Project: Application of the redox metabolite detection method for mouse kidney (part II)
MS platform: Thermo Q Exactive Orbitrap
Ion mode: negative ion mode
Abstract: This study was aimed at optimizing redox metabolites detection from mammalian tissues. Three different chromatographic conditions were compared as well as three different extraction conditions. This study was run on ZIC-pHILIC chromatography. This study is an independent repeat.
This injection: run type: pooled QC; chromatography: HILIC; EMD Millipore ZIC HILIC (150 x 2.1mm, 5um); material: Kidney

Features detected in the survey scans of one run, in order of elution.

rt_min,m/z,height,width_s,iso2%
4.06,494.891,2.9e5,12,-
4.06,339.200,2.9e5,6,-
4.06,481.972,2.2e5,5,-
4.06,394.758,2.2e5,8,-
4.06,120.999,2.2e5,7,-
4.06,372.957,1.9e5,6,-
4.06,261.990,1.4e5,7,-
4.09,184.961,3.5e5,7,-
4.09,106.996,2.3e5,10,-
4.09,137.941,2.1e5,104,-
4.09,661.122,1.8e5,4,-
4.09,395.180,1.5e5,7,-
4.09,326.188,1.4e5,4,-
4.11,155.046,2.8e5,13,-
4.11,116.960,2.6e5,12,-
4.11,395.015,2.0e5,6,-
4.11,418.942,2.0e5,10,-
4.11,380.987,1.9e5,6,-
4.11,258.008,1.4e5,4,-
4.13,834.904,2.5e5,13,-
4.13,288.071,8.9e4,4,-
4.15,456.940,3.0e5,22,-
4.16,151.040,2.5e5,292,-
4.16,129.056,1.9e5,80,-
4.16,264.160,1.7e5,51,-
4.16,280.236,7.3e4,6,-
4.16,242.221,6.3e4,3,-
4.18,282.252,3.1e5,70,-
4.18,208.029,2.9e5,13,-
4.18,286.919,2.5e5,28,-
4.18,266.089,2.2e5,10,-
4.18,188.093,2.2e5,9,-
4.18,130.051,2.1e5,16,-
4.18,87.045,1.9e5,7,-
4.18,506.948,1.1e5,14,-
4.18,295.885,9.7e4,11,-
4.18,576.917,8.7e4,13,-
4.18,185.155,7.8e4,6,-
4.18,301.011,7.4e4,3,-
4.18,309.174,6.6e4,3,-
4.20,288.917,1.2e5,5,-
4.21,138.002,1.9e5,27,-
4.21,297.153,1.5e5,28,-
4.21,249.150,1.1e5,7,-
4.21,120.999,1.1e5,27,-
4.21,215.104,1.1e5,10,-
4.21,367.007,9.9e4,22,-
4.21,585.980,7.9e4,12,-
4.21,262.989,6.6e4,4,-
4.21,309.984,6.4e4,7,-
4.21,457.943,5.6e4,10,-
4.21,292.192,5.2e4,33,-
4.23,130.931,2.2e5,80,-
4.23,856.889,1.3e5,10,-
4.23,72.993,1.1e5,13,-
4.23,382.965,9.8e4,18,-
4.23,276.932,9.1e4,4,-
4.23,239.060,6.4e4,6,-
4.23,428.933,5.2e4,19,-
4.23,689.156,4.0e4,6,-
4.26,241.217,3.3e5,105,-
4.26,522.911,1.3e5,27,-
4.26,239.140,1.2e5,11,-
4.26,117.056,1.1e5,9,-
4.26,258.000,1.0e5,6,-
4.26,472.913,8.4e4,6,-
4.26,379.979,8.2e4,19,-
4.26,72.970,6.8e4,27,-
4.26,220.147,6.1e4,6,-
4.26,232.924,5.6e4,3,-
4.28,584.977,3.4e5,15,-
4.28,852.582,9.8e4,21,-
4.28,144.111,8.2e4,218,-
4.28,185.082,6.8e4,24,-
4.28,378.971,5.8e4,4,-
4.28,223.028,5.4e4,4,-
4.28,586.994,4.0e4,12,-
4.30,662.126,4.0e4,4,-
4.31,71.014,3.2e5,21,-
4.31,116.960,2.6e5,206,-
4.31,350.009,2.1e5,17,-
4.31,351.012,1.9e5,36,-
4.31,157.087,1.3e5,200,-
4.31,116.934,1.3e5,40,-
4.31,255.099,1.1e5,18,-
4.31,132.929,1.1e5,75,-
4.31,185.009,1.0e5,31,-
4.31,207.087,9.3e4,18,-
4.31,135.030,8.5e4,21,-
4.31,189.004,8.5e4,18,-
4.31,125.900,8.4e4,16,-
4.31,532.946,5.6e4,7,-
4.31,458.885,5.4e4,6,-
4.31,223.134,4.8e4,14,-
4.31,280.207,4.7e4,6,-
4.31,335.134,4.7e4,7,-
4.31,149.097,4.4e4,7,-
4.31,294.135,4.4e4,6,-
4.31,341.114,3.8e4,6,-
4.33,426.937,3.6e5,51,-
